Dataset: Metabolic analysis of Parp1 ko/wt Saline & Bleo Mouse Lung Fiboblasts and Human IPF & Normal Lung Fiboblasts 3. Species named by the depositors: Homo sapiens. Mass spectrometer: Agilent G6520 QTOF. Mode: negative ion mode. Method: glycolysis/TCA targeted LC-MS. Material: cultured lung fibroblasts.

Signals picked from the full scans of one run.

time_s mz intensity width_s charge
360 383.145 9.6e2 28 -
360 201.149 5.9e2 18 -
361 344.134 1.4e3 33 -
361 294.179 9.1e2 19 -
362 1008.008 8.2e2 9 -
362 390.818 6.0e2 30 -
363 581.954 1.8e3 18 -
363 172.957 1.7e3 63 -
363 345.136 6.7e2 10 -
364 248.042 1.0e3 27 -
364 593.980 5.8e2 33 -
365 482.174 7.2e2 25 -
366 748.522 7.2e2 29 -
366 340.995 6.5e2 8 -
366 351.221 5.9e2 14 -
366 177.036 5.7e2 9 -
367 154.946 1.1e3 54 -
367 757.978 6.0e2 26 -
368 172.959 1.6e3 19 -
368 131.089 7.4e2 26 -
368 213.181 7.3e2 15 -
368 325.177 6.9e2 29 -
368 347.006 6.2e2 10 -
369 339.026 7.4e2 14 -
369 305.026 6.1e2 9 -
370 251.097 9.2e2 36 -
370 1007.997 9.1e2 40 -
370 172.141 6.7e2 18 -
371 166.076 6.4e2 17 -
372 305.246 8.0e2 26 -
372 417.076 7.3e2 11 -
373 248.043 9.5e2 20 -
373 311.167 6.9e2 11 -
373 274.051 6.8e2 20 -
374 698.620 6.0e2 18 -
375 279.232 9.6e2 28 -
375 235.180 8.7e2 13 -
375 183.006 8.2e2 9 -
376 150.041 9.4e2 42 -
376 999.022 7.9e2 12 -
377 271.229 7.3e2 11 -
377 131.087 6.8e2 25 -
378 218.033 8.2e2 11 -
378 211.065 6.2e2 39 -
378 262.058 5.8e2 22 -
379 271.088 8.2e2 8 -
379 213.964 7.3e2 33 -
379 773.539 6.3e2 14 -
380 780.029 1.1e3 36 -
380 213.961 7.5e2 16 -
381 269.242 1.1e3 25 -
381 152.934 5.9e2 11 -
382 138.019 1.4e3 34 -
382 603.958 7.0e2 41 -
382 340.999 6.4e2 14 -
383 174.991 8.9e2 16 -
384 253.135 1.0e3 7 -
384 693.971 8.8e2 41 -
384 161.042 7.8e2 12 -
385 271.224 8.6e2 13 -
385 242.172 7.6e2 21 -
385 305.017 6.8e2 7 -
385 994.029 6.3e2 24 -
386 193.051 1.4e3 10 -
387 347.011 8.1e2 47 -
388 180.053 7.6e2 13 -
389 199.166 1.5e3 26 -
390 274.047 7.4e2 11 -
392 225.079 7.2e2 30 -
393 884.007 6.5e2 109 -
393 311.171 5.7e2 13 -
394 195.026 5.7e2 10 -
395 193.055 1.6e3 13 -
395 318.069 9.5e2 21 -
395 208.933 6.5e2 18 -
395 351.222 6.4e2 11 -
396 199.169 1.6e3 14 -
396 136.889 7.9e2 31 -
397 305.029 8.0e2 8 -
397 417.073 7.8e2 41 -
397 982.303 6.0e2 8 -
398 780.020 9.3e2 10 -
398 150.042 9.1e2 20 -
398 379.085 8.8e2 40 -
398 209.149 7.1e2 16 -
399 149.045 1.0e3 50 -
399 269.245 7.8e2 9 -
399 593.971 6.0e2 21 -
400 138.018 6.5e2 19 -
400 747.515 5.8e2 30 -
401 243.077 8.7e2 23 -
401 249.974 8.0e2 6 -
402 263.050 1.2e3 9 -
402 248.042 1.1e3 27 -
402 251.094 8.5e2 18 -
403 208.073 1.1e3 8 -
403 223.020 7.7e2 20 -
404 715.970 9.8e2 61 -
404 113.022 6.2e2 17 -
405 345.089 6.6e2 12 -
